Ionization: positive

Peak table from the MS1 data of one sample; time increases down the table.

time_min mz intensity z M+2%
14.33 655.404 2.3e1 - -
14.33 632.393 2.0e1 - -
14.33 452.394 1.8e1 - -
14.33 582.402 6.8e1 - -
14.33 573.387 6.6e1 1 -
14.33 167.106 3.5e1 - -
14.33 299.198 2.5e1 - -
14.33 381.238 2.4e1 - -
14.33 893.435 1.4e1 - -
14.34 597.402 5.8e1 - -
14.34 317.215 5.4e1 - -
14.34 145.957 2.5e1 - -
14.34 487.340 2.1e1 - -
14.34 347.243 1.8e1 - -
14.35 143.960 5.7e1 - -
14.35 186.983 3.2e1 - -
14.35 271.094 3.2e1 - -
14.35 223.986 2.1e1 - -
14.36 142.991 1.9e1 - -
14.37 615.208 2.1e1 - -
14.38 243.887 4.2e1 - -
14.41 271.599 2.3e1 - -
14.42 184.988 5.4e1 - -
14.42 182.961 2.1e1 - -
14.43 422.383 3.6e1 - -
14.43 529.366 1.6e1 - -
14.43 557.301 1.5e1 - -
14.44 377.331 1.6e1 - -
14.44 313.273 2.7e1 - -
14.45 641.113 2.2e1 - -
14.46 540.686 2.6e1 - -
14.47 599.405 3.4e1 - -
14.47 989.504 1.7e1 - -
14.47 634.422 1.3e1 - -
14.48 514.320 3.3e1 - -
14.48 140.993 2.9e1 - -
14.48 338.340 2.1e1 - -
14.49 304.981 2.0e1 - -
14.49 639.122 4.6e1 - -
14.49 1018.435 1.9e1 - -
14.50 580.214 2.8e1 - -
14.50 494.214 2.5e1 - -
14.50 466.414 2.2e1 - -
14.50 110.020 1.7e1 - -
14.50 463.252 1.4e1 - -
14.51 947.519 7.5e1 - -
14.51 988.512 5.6e1 - -
14.51 1503.740 3.2e1 - -
14.51 1504.712 2.8e1 - -
14.51 781.309 2.5e1 2 -
14.51 503.729 2.3e1 - -
14.51 482.447 1.9e1 - -
14.51 949.533 1.9e1 - -
14.51 780.818 1.7e1 - -
14.52 503.215 6.0e1 2 -
14.52 578.191 4.5e1 - -
14.52 367.183 3.5e1 - -
14.52 539.677 2.6e1 - -
14.52 780.302 2.1e1 - -
14.52 145.956 1.9e1 - -
14.52 1123.366 1.5e1 - -
14.53 352.319 7.3e1 - -
14.53 528.320 6.2e1 - -
14.53 1121.370 2.8e1 - -
14.53 917.509 1.5e1 - -
14.53 510.214 1.4e1 - -
14.54 537.188 5.2e1 - -
14.54 433.231 4.8e1 - -
14.54 271.596 4.5e1 - -
14.54 948.507 3.6e1 - -
14.54 452.378 2.6e1 - -
14.54 1023.447 7.6e1 - -
14.54 502.718 4.8e1 - -
14.54 640.120 2.7e1 - -
14.54 1077.377 2.3e1 - -
14.54 291.106 2.3e1 - -
14.54 1043.447 1.8e1 - -
14.55 101.069 3.1e1 - -
14.55 764.465 1.8e1 - -
14.56 270.600 7.6e1 - -
14.56 512.227 5.6e1 2 -
14.56 506.476 1.4e1 - -
14.57 186.981 3.5e1 - -
14.57 685.122 3.5e1 - -
14.57 1024.434 3.1e1 1 -
14.57 540.681 2.5e1 - -
14.58 290.607 6.9e1 - -
14.58 521.219 4.1e1 - -
14.60 731.443 3.7e1 - -
14.60 536.184 2.9e1 - -
14.60 579.187 2.1e1 - -
14.60 568.616 1.7e1 - -
14.60 580.568 1.6e1 - -
14.60 291.112 1.8e1 - -
14.61 506.255 7.0e1 - -
14.61 302.973 5.4e1 - -
14.61 272.099 2.2e1 - -
14.64 507.268 4.9e1 - -
14.64 616.408 1.8e1 - -
14.64 574.509 1.4e1 - -
14.65 223.988 1.9e1 - -
14.65 284.905 1.9e1 - -
14.65 641.114 2.9e1 - -
14.65 115.966 2.3e1 - -
14.65 1026.431 1.4e1 - -
14.66 352.320 7.2e1 - -
14.66 182.962 3.5e1 - -
14.66 576.326 3.4e1 - -
14.66 578.190 2.7e1 - -
14.66 554.541 1.4e1 - -
14.66 506.472 1.4e1 - -
14.67 687.115 2.4e1 - -
14.67 590.569 1.9e1 - -
14.69 588.247 4.3e1 - -
14.69 588.736 3.6e1 2 -
14.69 1024.455 2.0e1 - -
14.70 1319.635 5.8e1 - -
14.70 721.374 5.1e1 - -
14.70 368.623 2.9e1 - -
14.70 1141.536 2.2e1 - -
14.71 668.346 7.6e1 1 -
14.71 497.312 3.3e1 - -
14.71 947.520 2.3e1 - -
14.71 576.533 2.0e1 - -
14.71 624.809 1.9e1 - -
14.71 722.352 1.8e1 - -
14.71 747.391 1.6e1 - -
14.71 754.493 6.0e1 1 -
14.71 547.404 2.9e1 - -
14.71 599.399 2.6e1 - -
14.71 566.567 2.4e1 - -
14.71 528.325 2.0e1 - -
14.72 754.501 6.4e1 1 -
14.72 617.407 4.9e1 - -
14.72 383.185 4.7e1 - -
14.72 606.586 1.9e1 - -
14.72 337.262 1.7e1 - -
14.73 625.313 3.0e1 - -
14.73 601.409 2.7e1 - -
14.73 634.424 2.0e1 - -
14.74 727.465 5.2e1 - -
14.74 540.195 4.9e1 - -
14.74 141.980 3.8e1 - -
14.74 538.531 1.7e1 - -
14.75 513.234 2.4e1 - -
14.75 431.230 2.1e1 - -
14.75 578.555 2.1e1 - -
14.76 284.912 2.5e1 - -
14.76 542.193 4.6e1 - -
14.76 504.446 1.3e1 - -
14.77 1025.470 3.3e1 - -
14.77 304.971 3.3e1 - -
14.77 550.533 2.1e1 - -
14.78 620.610 1.8e1 - -
14.78 544.192 1.5e1 - -
14.79 101.071 3.0e1 - -
14.79 740.502 1.9e1 - -
14.79 466.428 1.7e1 - -
14.80 968.534 2.3e1 - -
14.80 506.454 1.9e1 - -
14.80 558.494 1.7e1 - -
14.80 713.209 1.5e1 - -
14.81 272.098 1.4e1 - -
14.82 673.423 4.9e1 - -
14.82 599.398 2.6e1 - -
14.82 674.436 2.1e1 - -
14.82 643.117 2.0e1 - -
14.82 115.969 1.9e1 - -
14.82 354.333 6.6e1 - -
14.82 606.578 2.4e1 - -
14.82 743.440 2.4e1 - -
14.82 520.473 2.0e1 - -
14.82 560.509 1.8e1 - -
14.83 304.975 4.0e1 - -
14.83 580.207 3.6e1 - -
14.83 337.274 3.4e1 - -
14.83 355.336 2.7e1 - -
14.83 691.444 2.1e1 - -
14.83 484.482 2.0e1 - -
14.83 992.531 1.5e1 - -
14.84 344.001 2.0e1 - -
14.84 618.587 1.9e1 - -
14.84 642.123 1.6e1 - -
14.86 182.962 3.2e1 - -
14.86 450.264 2.5e1 - -
14.87 970.573 4.5e1 - -
14.87 594.589 2.9e1 - -
14.87 580.568 2.5e1 - -
14.87 968.524 2.1e1 - -
14.87 544.203 2.6e1 - -
14.87 650.648 1.9e1 - -
14.87 562.535 1.7e1 - -
14.88 494.458 1.8e1 - -
14.89 182.965 4.5e1 - -
14.89 284.913 2.7e1 - -
14.89 633.412 2.1e1 - -
14.89 1023.458 1.8e1 1 -
14.89 518.468 1.8e1 - -
14.89 550.522 1.6e1 - -
14.90 468.272 4.1e1 - -
14.90 486.293 3.0e1 - -
14.90 540.191 2.7e1 - -
14.90 682.149 2.5e1 - -
14.90 616.579 2.0e1 - -
14.90 542.555 1.5e1 - -
14.91 143.960 7.2e1 - -
14.91 513.235 3.0e1 - -
14.91 617.417 2.6e1 - -
14.91 604.572 2.2e1 - -
14.91 581.203 2.1e1 - -
14.91 584.219 1.9e1 - -
14.91 632.611 1.8e1 - -
14.92 601.416 2.3e1 - -
14.92 574.523 2.2e1 - -
14.92 492.447 2.0e1 1 -
14.92 606.584 1.8e1 - -
14.92 676.675 1.4e1 - -
14.93 508.272 7.3e1 - -
14.93 599.414 4.1e1 - -
14.93 643.116 1.9e1 - -
14.93 991.543 5.4e1 - -
14.93 182.961 4.3e1 - -
14.93 641.127 4.3e1 - -
14.93 540.205 2.1e1 - -
14.93 650.630 1.7e1 - -
14.94 687.142 3.4e1 - -
14.95 291.618 3.6e1 - -
14.95 536.510 2.5e1 - -
14.96 542.203 6.8e1 - -
14.96 1025.475 4.5e1 - -
14.96 530.336 3.4e1 - -
14.96 508.486 2.7e1 - -
14.96 608.602 2.3e1 - -
14.96 494.460 2.2e1 - -
14.96 343.994 1.7e1 - -
14.96 630.585 1.5e1 - -
14.97 715.197 2.3e1 - -
14.97 596.616 1.6e1 - -
14.97 313.901 1.4e1 - -
14.98 304.972 4.9e1 - -
14.98 622.624 2.6e1 - -
14.98 550.531 2.5e1 - -
14.98 689.136 2.2e1 - -
14.98 992.525 2.1e1 - -
14.98 624.628 1.9e1 - -
14.98 658.610 1.8e1 - -
14.98 648.636 1.7e1 - -
14.98 158.960 1.4e1 - -
14.98 142.992 3.7e1 - -
14.98 580.580 2.6e1 - -
14.98 602.541 2.1e1 - -
14.99 582.225 3.7e1 - -
14.99 545.209 1.9e1 - -
14.99 435.252 1.6e1 - -
14.99 967.549 1.4e1 - -
14.99 270.100 1.4e1 - -
15.00 538.536 2.7e1 - -
15.00 513.240 2.5e1 - -
15.00 506.463 2.4e1 - -
15.00 662.658 1.9e1 - -
15.01 337.319 5.8e1 - -
15.01 548.513 2.7e1 - -
15.01 522.501 2.7e1 - -
15.01 564.534 2.4e1 - -
15.01 606.591 2.4e1 - -
15.01 586.513 2.1e1 - -
15.01 576.545 2.1e1 - -
15.01 632.601 1.7e1 - -
15.02 376.315 7.6e1 - -
15.02 399.394 6.1e1 - -
15.02 468.281 3.7e1 - -
15.02 682.147 3.0e1 - -
15.02 664.668 2.2e1 - -
15.02 790.548 2.1e1 - -
15.02 494.811 1.9e1 - -
15.02 617.405 1.9e1 - -
15.02 1026.481 1.6e1 - -
15.02 633.588 1.5e1 - -
15.03 991.535 6.0e1 1 -
15.03 829.489 4.6e1 - -
15.03 523.237 3.8e1 1 -
15.03 341.163 3.0e1 - -
15.03 580.568 2.8e1 - -
15.03 269.069 2.2e1 - -
15.03 156.994 1.9e1 - -
15.04 539.195 5.0e1 - -
15.04 223.989 3.1e1 - -
15.04 101.506 2.5e1 - -
15.04 616.419 2.3e1 - -
15.04 286.911 1.9e1 - -
15.04 818.424 1.5e1 - -
15.04 103.958 1.3e1 - -
15.04 335.165 4.5e1 - -
15.04 284.913 3.4e1 - -
15.04 146.981 2.4e1 - -
15.04 643.116 2.1e1 - -
15.04 117.962 2.0e1 - -
15.04 549.507 2.0e1 - -
15.05 399.387 4.0e1 1 -
15.05 538.526 2.5e1 - -
15.05 529.242 2.2e1 - -
15.05 494.474 2.2e1 - -
15.05 283.279 1.7e1 - -
15.05 484.481 1.7e1 - -
15.05 644.608 1.6e1 - -
15.06 186.983 4.9e1 - -
15.06 622.606 2.6e1 - -
15.07 970.564 4.3e1 - -
15.07 453.789 3.3e1 - -
15.07 101.008 3.1e1 - -
15.07 506.467 2.4e1 - -
15.07 650.652 2.1e1 - -
15.07 582.595 1.7e1 - -
15.08 542.208 6.3e1 - -
15.08 144.986 4.9e1 - -
15.08 641.117 4.0e1 - -
15.08 114.015 2.9e1 - -
15.08 508.485 2.7e1 - -
15.08 606.583 2.7e1 - -
15.08 568.571 2.6e1 - -
15.08 689.126 2.5e1 - -
15.08 518.478 2.1e1 - -
15.08 344.008 1.7e1 - -
15.08 498.493 1.7e1 - -
15.09 553.548 2.5e1 - -
15.09 509.266 2.4e1 - -
15.09 1125.393 1.6e1 - -
15.09 624.640 1.9e1 - -
15.10 145.956 5.0e1 - -
15.10 110.016 2.5e1 - -
15.10 616.588 1.5e1 - -
15.11 735.461 6.7e1 - -
15.11 186.979 5.9e1 - -
15.11 513.238 1.5e1 - -
15.12 543.204 7.2e1 - -
15.12 539.523 1.9e1 - -
15.12 244.888 1.6e1 - -
15.13 567.573 2.2e1 - -
15.13 532.471 2.2e1 - -
15.14 523.235 3.7e1 - -
15.14 138.977 3.2e1 - -
15.14 604.570 2.9e1 - -
15.14 546.508 1.8e1 - -
15.14 581.209 1.7e1 - -
15.14 663.653 1.6e1 - -
15.15 304.977 3.3e1 - -
15.15 576.538 3.0e1 - -
15.15 110.020 2.6e1 - -
15.15 574.531 2.2e1 - -
15.15 537.530 1.9e1 - -
15.15 668.601 1.3e1 - -
15.15 610.613 2.5e1 - -
15.15 733.436 2.3e1 - -
15.15 241.884 1.8e1 - -
15.15 639.121 1.7e1 - -
15.16 543.195 6.0e1 - -
15.16 530.345 3.0e1 - -
15.16 593.554 2.2e1 - -
15.16 928.245 1.8e1 - -
15.16 113.518 1.8e1 - -
15.16 563.524 1.7e1 - -
15.17 245.884 4.3e1 - -
15.17 538.533 3.1e1 - -
15.17 606.597 2.9e1 - -
15.17 512.516 2.3e1 - -
15.17 158.970 2.3e1 - -
15.17 644.607 2.0e1 - -
15.17 244.891 1.7e1 - -
15.18 115.966 6.8e1 - -
15.18 540.531 3.4e1 - -
15.18 592.573 2.9e1 - -
15.18 634.623 2.8e1 - -
15.18 156.988 2.1e1 - -
15.18 619.583 2.1e1 - -
15.18 992.536 1.7e1 - -
15.18 611.601 1.6e1 - -
15.19 182.190 2.2e1 - -
15.19 523.495 2.1e1 - -
15.20 453.775 4.0e1 - -
15.20 101.011 3.3e1 - -
15.20 523.242 3.1e1 - -
15.20 646.633 2.8e1 - -
15.20 716.529 2.3e1 - -
15.20 635.622 2.0e1 - -
15.20 678.472 1.8e1 - -
15.20 413.274 1.7e1 - -
15.20 534.496 4.2e1 - -
15.20 578.563 3.8e1 - -
15.20 632.602 3.5e1 - -
15.20 447.255 2.7e1 - -
15.20 112.085 1.9e1 - -
15.20 631.588 1.8e1 - -
15.20 647.614 1.6e1 - -
15.21 617.418 6.9e1 - -
15.21 100.012 6.6e1 - -
15.21 600.410 5.5e1 - -
15.21 142.989 5.1e1 - -
15.21 565.538 2.4e1 - -
15.21 494.810 2.4e1 - -
15.21 494.457 2.4e1 - -
